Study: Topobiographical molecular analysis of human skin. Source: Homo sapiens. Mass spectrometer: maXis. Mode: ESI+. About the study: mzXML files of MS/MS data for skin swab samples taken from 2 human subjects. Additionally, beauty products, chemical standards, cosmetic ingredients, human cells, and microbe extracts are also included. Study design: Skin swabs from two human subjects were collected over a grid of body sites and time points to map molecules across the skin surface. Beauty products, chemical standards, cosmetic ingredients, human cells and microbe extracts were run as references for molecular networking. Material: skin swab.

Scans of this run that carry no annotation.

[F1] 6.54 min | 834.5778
133.0842 100
427.1494 99
817.5876 90
428.1509 46
818.5800 46
365.1293 37
263.1659 30
97.0576 29
306.1620 29
452.2201 28
725.1854 28
832.4296 28
235.1586 27
608.1347 27
177.1629 26
396.2895 26
426.0323 26
473.2413 26
533.5911 26
534.8006 26
105.0321 25
229.1457 25

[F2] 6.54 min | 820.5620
803.5740 100
817.6175 81
804.5787 75
117.0888 59
418.3483 44
818.4908 43
282.1614 41
452.3705 40
222.1356 38
548.6166 38
189.1618 37
315.2853 37
175.1074 35
337.2117 35
446.2766 35
544.2387 35
548.2208 35
719.6332 35
167.0390 34
267.1642 34
259.9538 32
279.0541 32

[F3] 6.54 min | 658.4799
641.4811 100
482.3841 58
642.4941 45
133.0842 37
643.4908 36
365.1335 27
655.4237 25
177.1063 24
154.0849 18
227.1337 18
624.3928 17
280.1593 16
401.2642 16
516.2640 16
187.1084 15
344.9332 15
624.4577 15
163.0772 15
271.0845 15
107.0816 14
183.1320 14
227.2386 14

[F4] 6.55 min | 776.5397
759.5476 100
760.5482 39
257.2473 34
773.5739 32
315.2875 28
178.1160 28
591.3493 23
265.1608 22
774.5652 22
221.1315 21
271.2601 20
773.4813 20
488.5879 19
275.1852 17
283.1842 17
434.3164 17
463.3460 17
555.7224 17
178.9855 16
359.1660 16
536.2535 16
109.0989 16

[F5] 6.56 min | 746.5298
729.5345 100
730.5363 24
177.1075 22
315.2841 21
221.1353 20
265.1630 17
428.1537 16
483.3621 15
731.5367 15
730.6101 13
117.0875 12
271.2599 12
359.3257 12
309.1854 11
620.9635 11
731.4626 11
582.3933 10
613.2638 10
105.0340 10
424.2448 10
466.4623 10
572.8417 10

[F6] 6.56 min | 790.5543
774.5659 100
773.5548 86
133.0852 58
551.3206 27
117.0870 26
254.1238 26
729.5228 26
573.2891 25
597.4349 24
694.3074 24
755.3513 24
388.2996 23
495.3478 23
712.5623 23
182.0895 22
137.1263 21
380.1587 21
744.3215 21
774.4531 21
175.0968 20
354.2223 20
492.3302 20

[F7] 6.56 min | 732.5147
715.5200 100
729.5368 53
716.5191 45
365.1330 33
265.1635 29
163.0752 25
133.0830 24
221.1332 21
301.2731 20
521.4083 19
177.1110 18
213.2218 18
267.1511 18
135.0783 17
717.5320 17
547.3292 17
227.1195 16
353.2240 16
277.1774 15
171.1183 14
452.8863 14
530.9809 14

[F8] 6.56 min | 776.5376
759.5452 100
773.5568 68
774.5588 39
760.5279 36
133.0830 33
303.2917 32
353.1678 29
217.1541 28
201.1532 27
283.2778 27
315.3000 27
123.0806 26
353.2164 26
390.2295 26
628.9556 26
761.5385 26
155.0862 25
301.0660 25
524.8278 25
633.2259 25
726.8242 25
105.0320 24

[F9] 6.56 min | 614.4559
597.4553 100
598.4585 40
517.3638 23
177.1086 19
315.2900 19
415.2535 19
221.1315 18
518.3674 18
612.4698 18
133.0830 17
427.1654 14
199.1197 14
137.1338 13
265.1602 13
109.1009 13
207.2127 13
351.1941 12
155.0937 12
274.1767 12
417.2630 12
101.0624 11
141.1127 11

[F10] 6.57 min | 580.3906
571.9023 100
361.1218 75
572.4097 49
572.8987 45
383.3167 42
205.1230 41
133.0836 40
367.3394 39
578.4247 39
368.3370 38
163.0717 36
577.3900 35
577.4297 31
338.1043 30
549.8976 30
460.2012 29
152.1073 28
137.0961 27
574.8684 27
295.1926 26
501.8293 26
177.1108 24

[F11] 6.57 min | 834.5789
817.5876 100
427.1493 49
265.1545 37
178.1221 35
365.1339 32
349.1553 31
818.5997 31
107.0856 29
636.4319 29
229.0764 28
295.1994 28
393.1530 28
403.3535 28
805.3631 28
832.4476 28
462.0671 27
127.1501 24
177.1136 24
381.8895 24
565.1542 24
133.0850 23
292.1909 23

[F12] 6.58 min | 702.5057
685.5061 100
365.1341 69
686.5071 55
163.0736 35
177.1099 29
337.0992 28
133.0835 27
105.0323 25
343.1502 22
309.1933 19
227.2353 19
271.2612 18
344.1565 15
687.4529 13
687.5105 11
360.1716 11
366.1414 11
338.0999 10
355.2107 10
384.2007 9
658.8959 8
283.1339 8

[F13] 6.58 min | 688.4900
671.4922 100
672.4925 69
177.1111 55
685.5074 39
221.1342 38
133.0831 36
686.5096 35
257.2451 34
315.2875 27
365.1365 27
265.1597 25
149.0553 23
117.0895 22
309.1861 22
353.2126 18
441.2714 18
503.2979 18
434.1877 17
673.5062 17
389.3149 17
372.2534 16
203.1221 15

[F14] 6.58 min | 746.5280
729.5327 100
730.5321 71
133.0841 39
547.3285 28
265.1562 27
177.1116 25
640.2896 19
125.0981 18
494.7904 16
501.9093 16
153.0872 15
731.5380 15
203.1022 15
365.1381 15
399.1917 15
663.2234 15
131.0876 14
190.1117 14
315.2947 14
344.9884 14
509.3887 14
181.1892 14

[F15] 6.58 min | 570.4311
553.4262 100
133.0850 33
554.4402 28
371.2277 25
327.1970 19
272.2608 15
177.1098 14
261.1057 14
321.1143 13
221.1327 12
538.3436 12
117.0908 10
252.1723 10
555.4298 10
189.0469 9
315.2895 9
382.2081 9
207.0524 9
447.7391 9
163.0375 8
233.1536 8
298.2370 8

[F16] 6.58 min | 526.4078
509.4043 100
327.1988 39
221.1371 34
510.4040 32
133.0842 29
177.1109 22
328.2031 18
315.2899 16
265.1635 14
309.1875 14
437.2685 13
337.2772 12
178.1150 12
183.2073 12
227.2351 11
239.1505 11
337.1010 11
271.2571 10
511.4037 10
144.0735 10
524.3649 10
227.1276 10

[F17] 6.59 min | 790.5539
773.5602 100
775.5685 30
133.0814 28
591.3543 28
774.5665 24
177.1109 23
365.1363 23
265.1649 21
385.2029 19
121.0684 19
163.0759 19
185.1418 19
570.2796 19
570.9350 18
590.2739 18
650.2285 18
125.0989 17
257.1723 17
445.3318 17
451.2461 17
534.9510 17
183.2046 16

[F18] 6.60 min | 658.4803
641.2545 100
561.1973 58
642.2560 36
562.2012 20
133.0367 20
265.0681 16
221.0539 15
315.1720 15
459.1139 10
577.1620 10
271.1635 9
177.0461 9
563.1979 8
365.0022 7
309.0794 7
469.1671 7
267.0901 7
403.1917 7
543.1910 7
327.0811 7
142.8863 6
316.1765 6

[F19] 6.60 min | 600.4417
583.2343 100
584.2357 35
133.0376 34
301.1669 16
415.1034 15
365.0016 14
213.1424 13
517.1812 13
518.1825 13
221.0561 12
585.2452 12
261.0144 12
177.0495 12
257.1566 12
366.0131 10
239.0607 8
586.2490 7
163.0177 7
258.1580 6
383.1961 6
598.2388 6
597.2416 6

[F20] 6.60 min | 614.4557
597.2446 100
598.2471 34
177.0473 25
415.1040 21
271.1621 18
133.0373 16
336.9839 13
265.0700 12
266.0707 12
599.2552 11
315.1781 11
221.0610 10
327.0791 10
163.0143 9
517.1874 9
600.2431 9
183.1411 9
539.2245 8
272.1641 7
353.0872 7
397.1034 7
225.0714 7

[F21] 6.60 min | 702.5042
685.2663 100
365.0032 90
686.2653 83
605.2039 51
104.9940 37
163.0143 35
343.0306 32
177.0479 30
315.1721 26
503.1279 24
133.0356 23
183.1490 21
606.2056 20
221.0559 17
143.0313 17
428.0042 16
607.2115 16
504.1250 14
641.2517 14
195.0504 13
435.0404 13
205.1213 13

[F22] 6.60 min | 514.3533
505.6818 100
512.2299 82
506.1816 52
495.2091 38
415.1187 31
133.0362 30
506.6897 26
508.6586 25
406.1070 23
508.1692 23
135.0442 22
95.0517 19
315.1738 16
355.0883 15
274.0746 15
254.0462 14
329.0942 13
261.0193 13
507.1905 13
484.0572 12
509.1646 12
117.0453 12

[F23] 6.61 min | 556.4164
539.0305 100
540.0311 46
176.9874 30
370.9620 26
132.9907 18
301.0579 17
257.0644 12
220.9781 12
264.9758 10
371.9671 10
308.9650 7
495.0396 6
213.0699 6
541.0334 6
550.0078 5
554.0402 5
302.0609 5
326.9673 4
451.0369 4
458.4700 4
242.9785 4
549.4957 4

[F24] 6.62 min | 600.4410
583.0262 100
132.9898 41
364.8733 39
414.9555 30
176.9861 26
584.0289 26
301.0546 19
597.0268 19
260.9250 16
517.0024 12
264.9768 11
585.0302 10
213.0704 9
344.9980 9
518.0096 9
415.9600 8
174.9751 8
539.0245 8
326.9630 8
113.0463 8
220.9808 8
363.0508 8

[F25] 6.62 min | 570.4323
553.0369 100
554.0402 36
370.9603 25
132.9892 15
176.9846 13
271.0703 9
220.9821 8
315.0585 5
371.9611 5
555.0433 5
264.9741 4
352.9660 4
421.0493 4
464.8602 4
509.0371 4
308.2780 4
364.8797 4
256.8909 4
308.9688 4
98.9063 3
133.9936 3
183.0732 3

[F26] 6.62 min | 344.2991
162.9579 100
104.9571 57
106.0087 34
163.9605 13
283.0635 11
105.9609 8
284.0586 7
342.0229 6
326.0674 5
219.0187 5
209.0033 5
312.0301 5
317.9381 5
174.8842 5
272.3429 5
307.0613 5
342.0659 5
109.0234 4
120.9737 4
261.0679 4

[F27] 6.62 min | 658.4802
641.0270 100
561.0004 93
642.0270 46
264.9742 40
176.9821 26
561.9968 21
458.9471 17
132.9907 16
643.0292 15
352.9716 13
271.0682 12
364.8808 12
308.9646 12
656.8512 12
396.9477 11
656.0204 10
624.9463 10
308.9168 10
482.0446 10
111.0038 9
187.9741 9
316.0663 9

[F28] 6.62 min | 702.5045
604.9903 100
685.0210 80
364.8725 50
605.9951 27
607.0027 23
162.9597 23
686.0203 23
586.9860 19
342.9077 16
176.9848 15
104.9566 14
601.0561 12
220.9773 12
144.9143 8
687.0365 8
276.8978 7
481.2177 7
162.0140 7
502.9492 7
605.0598 7
648.9715 7
698.9244 7

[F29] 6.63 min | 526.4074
509.0422 100
326.9665 33
510.0436 28
132.9896 12
220.9805 11
176.9832 8
315.0646 5
511.0462 5
271.0676 5
465.0404 4
327.9652 4
244.9591 4
88.9928 4
226.9633 4
421.0531 3
427.9572 3
422.0563 3
264.9732 3
316.0700 3

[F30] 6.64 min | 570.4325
553.0355 100
554.0412 30
370.9607 23
132.9881 20
555.0402 16
371.9645 15
220.9786 14
315.0650 12
176.9856 11
177.9895 8
183.0763 6
352.9679 5
396.9458 5
282.9683 5
114.9966 5
184.0924 5
97.0317 5
271.0695 5
440.8955 5
111.0352 4
133.9948 4
154.9860 4

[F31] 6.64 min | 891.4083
872.8182 100
854.8168 59
873.8198 51
855.8204 38
874.8221 26
836.8140 22
837.8256 21
222.9144 17
276.9203 16
672.8539 14
340.8824 12
875.8057 11
838.8447 11
618.8412 11
690.8499 10
146.9774 10
176.9630 9
450.9088 9
196.9190 9
221.9355 9
556.8678 9
671.8315 9

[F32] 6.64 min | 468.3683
451.0417 100
282.9742 29
452.0428 22
132.9897 19
257.0634 17
176.9854 14
213.0669 10
220.9804 10
283.9736 9
453.0474 8
301.0587 8
264.9714 5
361.9623 5
238.9760 5
258.0655 5
407.0441 4
461.5021 4
194.9855 3
466.0469 3
465.0448 3

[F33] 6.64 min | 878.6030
861.0006 100
132.9883 68
863.0135 63
861.9968 46
780.9829 45
176.9856 37
117.0067 36
364.9354 36
782.9835 35
352.9713 34
778.0239 34
874.8869 31
336.8644 30
781.9670 30
315.0677 27
823.9552 27
308.7074 23
562.8981 23
124.9693 22
493.9619 22
679.9176 22
702.8372 22

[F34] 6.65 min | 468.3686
451.2013 100
452.2050 34
283.0728 24
133.0379 21
257.1553 16
177.0472 15
301.1654 11
221.0587 9
362.0884 6
453.2077 6
265.0677 4
213.1443 3
195.0515 3
117.0499 3
284.0743 3

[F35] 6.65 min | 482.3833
465.2125 100
283.0729 46
466.2153 22
284.0762 13
271.1645 13
133.0362 10
221.0570 9
239.0636 8
177.0481 8
265.0674 6
467.2123 5
315.1753 4
127.1027 4

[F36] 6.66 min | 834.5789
817.2977 100
737.2379 79
738.2471 47
818.2954 36
133.0364 31
177.0501 23
221.0623 23
719.2523 19
819.3012 18
309.0853 17
678.5013 15
135.0488 15
117.0503 14
183.1440 14
219.1201 14
249.0305 14
682.5096 14
713.0787 14
113.0907 14
144.0387 14
635.1804 14
89.0292 13

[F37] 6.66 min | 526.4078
509.2228 100
327.0832 54
510.2275 46
133.0365 21
177.0485 17
328.0847 12
315.1764 11
309.0811 9
221.0592 8
283.0734 6
239.0594 6
465.2044 6
476.6640 5
316.1702 5
491.1989 5
512.2421 5
511.2180 5
365.0056 4
271.1687 4
171.0445 4
295.1321 4
127.1055 4

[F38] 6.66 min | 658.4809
641.2566 100
177.0473 66
341.1451 61
642.2541 57
459.1189 41
133.0380 39
265.0717 33
221.0562 30
315.1696 21
643.2675 21
271.1640 20
309.0782 18
365.0065 18
417.1798 17
311.0778 17
460.1141 17
509.2263 17
108.0577 16
183.1413 14
319.1637 14
342.1423 14
135.0580 13

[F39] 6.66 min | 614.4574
597.2420 100
598.2419 40
336.9834 29
221.0594 26
133.0374 23
177.0447 21
415.1038 17
337.9862 13
599.2527 13
309.0738 10
315.1746 10
416.1125 9
417.1148 8
265.0657 8
272.1674 8
131.0237 8
341.1392 7
509.2168 6
178.0429 5
231.0480 5
242.9790 5
231.1115 5

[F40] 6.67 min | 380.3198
363.3091 100
195.1211 56
364.3100 26
133.0847 17
177.1111 12
257.2470 11
213.2167 6
365.3121 5
169.1930 4
258.2471 4
127.1428 4
196.1228 4
151.0940 3
111.1134 3

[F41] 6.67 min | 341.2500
163.0738 100
105.0323 35
164.0777 12
149.0601 5
316.1317 5
296.7042 4
133.0899 4
162.9833 4
216.0333 4
165.1632 4
197.1271 4
307.1784 4
135.0551 4
201.0262 4
318.6891 4
113.0610 4
145.0675 4
152.0925 4
159.0804 4
257.2441 3
301.1444 3
211.0638 3

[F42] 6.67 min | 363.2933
163.0747 100
164.0775 82
195.1206 78
133.0851 70
106.0365 53
105.0315 36
177.1098 30
243.0941 28
134.0865 27
257.2475 24
343.2180 21
135.0990 20
149.0212 20
212.1151 20
107.0371 18
207.2126 17
219.0154 17
99.1191 16
192.0685 16
213.2284 16
287.0715 16
350.1775 16

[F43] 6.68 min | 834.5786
817.5835 100
117.0896 28
133.0847 23
818.5878 20
737.4995 19
718.3265 18
819.5909 18
320.2455 17
718.6462 17
566.2651 16
177.1155 16
730.9301 16
219.1213 15
282.1277 15
567.7516 15
195.1363 14
393.1962 14
262.1925 14
575.2517 14
269.9953 13
365.1296 13
423.3400 13

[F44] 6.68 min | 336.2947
151.0948 100
319.2838 62
133.0833 38
320.2845 21
107.0670 18
257.2417 15
141.1599 13
277.1243 12
249.0247 12
152.1072 11
127.1455 10
154.0900 10
183.0243 10
213.2192 10
293.0443 10
253.0030 9
230.0040 9
250.1617 9
107.0362 9
113.1266 8
150.0618 8
189.1644 8

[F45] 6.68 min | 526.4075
509.4024 100
327.1989 39
510.4047 21
133.0824 18
177.1104 14
315.2890 11
221.1360 11
328.2053 9
183.2097 6
265.1647 6
309.1920 5
127.1433 4
283.1732 4
316.2888 4
511.4058 4
465.3783 4
227.2306 3
271.2610 3
421.3404 3
151.0993 3
507.3599 3
239.1435 3

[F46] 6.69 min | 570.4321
553.4285 100
371.2263 45
554.4326 31
133.0840 24
177.1101 23
265.1615 12
183.2088 10
315.2889 7
555.4319 7
327.2010 7
271.2643 6
360.3191 6
221.1373 5
309.1865 5
556.4268 5
372.2294 5
373.2243 5
440.2610 4
105.0299 4
250.1931 4
309.1537 4
199.0521 4

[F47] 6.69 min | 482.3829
465.3760 100
283.1732 70
466.3817 28
177.1109 18
284.1774 11
133.0840 10
127.1455 8
467.3849 8
183.2065 7
221.1362 5
199.1259 5
315.2886 5
316.2854 5
141.1149 5
195.1187 5
384.2316 5
227.2403 4
271.2637 4
421.3442 4
377.3214 4
239.1453 3
265.1631 3

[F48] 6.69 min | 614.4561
597.4572 100
415.2517 31
598.4591 25
221.1367 17
133.0844 16
177.1097 12
271.2610 9
315.2855 8
416.2533 8
600.4635 8
183.2080 6
509.4054 6
227.2442 5
553.4174 5
325.1984 4
131.0681 4
599.4527 4
201.1530 4
267.1866 4
607.3055 4
178.1166 4
326.2015 4

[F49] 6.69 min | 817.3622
177.0880 100
495.2610 53
178.0921 48
545.2366 43
377.1897 32
813.4312 29
105.0341 28
101.0583 28
111.0428 28
201.1105 25
295.1494 25
273.1636 24
441.2076 24
497.2577 24
401.2130 23
202.1213 22
399.1766 22
496.2519 22
745.3324 22
291.8203 21
746.3364 21
599.2860 20

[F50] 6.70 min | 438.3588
421.3497 100
239.1472 72
133.0845 30
422.3531 25
177.1084 10
423.3548 10
221.1360 7
240.1527 6
195.1221 6
315.2919 6
231.1722 5
271.2635 4
419.3300 4
424.3713 4
188.1430 4
248.9305 4
183.2071 4
303.0145 4
135.0412 3
303.1980 3
124.0794 3
291.2330 3

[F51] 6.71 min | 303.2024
145.0844 100
201.1472 14
146.0881 14
202.1520 3

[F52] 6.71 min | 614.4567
597.4557 100
415.2510 33
598.4583 30
133.0841 16
177.1102 14
599.4629 10
221.1378 8
271.2612 8
416.2555 7
325.1953 6
265.1617 6
315.2877 6
327.1997 4
353.2174 4
309.1871 4
553.4299 3
183.2103 3
227.2371 3

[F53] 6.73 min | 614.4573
597.4562 100
598.4594 37
415.2523 30
133.0854 15
315.2850 13
177.1093 13
221.1348 13
599.4594 12
325.1975 10
271.2609 8
553.4282 6
265.1636 6
371.2270 6
310.1961 5
327.1998 5
353.2132 4
416.2555 4
89.0575 4
272.2660 4
125.1315 3
447.3702 3
183.2071 3

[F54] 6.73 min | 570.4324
553.4292 100
371.2254 35
554.4324 23
133.0843 14
315.2877 9
177.1102 8
555.4323 8
271.2603 7
221.1353 7
372.2311 6
265.1639 5
309.1881 4
283.1713 3
353.2115 3
327.1968 3

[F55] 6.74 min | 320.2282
145.0851 100
201.1474 33
318.2008 12
173.0804 11
303.2144 8
202.1487 8
219.1552 7
146.0919 6
287.1660 6
159.1415 6
299.1305 5
247.1480 5
135.1130 4
229.1355 4
238.0914 4
145.0173 4
287.2367 4
165.1608 4
286.2166 4
207.2356 4
245.1030 4
298.0895 4

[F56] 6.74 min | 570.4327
553.4281 100
371.2250 39
554.4319 31
133.0852 22
177.1105 15
315.2870 10
555.4330 10
221.1361 7
265.1619 6
372.2286 6
183.2081 5
271.2599 5
283.1738 5
227.2327 5
327.2014 4

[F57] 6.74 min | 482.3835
465.3780 100
283.1730 75
466.3800 22
133.0837 20
284.1759 12
177.1088 10
239.1492 4
271.2603 4
221.1363 4
265.1645 4
315.2890 4
467.3799 3
195.1200 3

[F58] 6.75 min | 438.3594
239.1466 100
421.3495 62
133.0854 22
240.1485 12
422.3541 12
177.1112 9
183.2096 7
195.1201 6
155.0984 5

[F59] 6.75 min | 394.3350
195.1207 100
377.3220 39
133.0851 18
378.3270 17
127.1474 6
196.1231 6
178.1139 5
151.0945 4
177.1093 4
379.3340 4
337.0965 3
197.1215 3

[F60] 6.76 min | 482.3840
465.3768 100
283.1736 65
466.3798 26
133.0848 16
177.1100 12
284.1765 9
467.3839 7
271.2604 7
315.2890 4
221.1382 3

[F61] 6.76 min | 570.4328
553.4280 100
371.2253 31
554.4330 31
177.1094 22
133.0841 12
221.1357 11
271.2588 10
372.2317 10
315.2877 8
555.4333 8
309.1875 7
265.1612 7
183.2075 6
465.3750 5
353.2142 4
184.2139 4
509.3964 4
373.2341 3
316.2891 3
327.1982 3

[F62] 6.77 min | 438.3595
239.1474 100
421.3504 97
422.3539 32
133.0842 25
240.1510 13
177.1111 10
423.3602 6
183.2092 6
241.1502 4
221.1385 4
315.2917 3
113.1305 3
377.3267 3

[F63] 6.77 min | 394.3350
195.1210 100
377.3241 49
378.3277 16
196.1228 12
133.0846 11
177.1102 11
151.0952 5
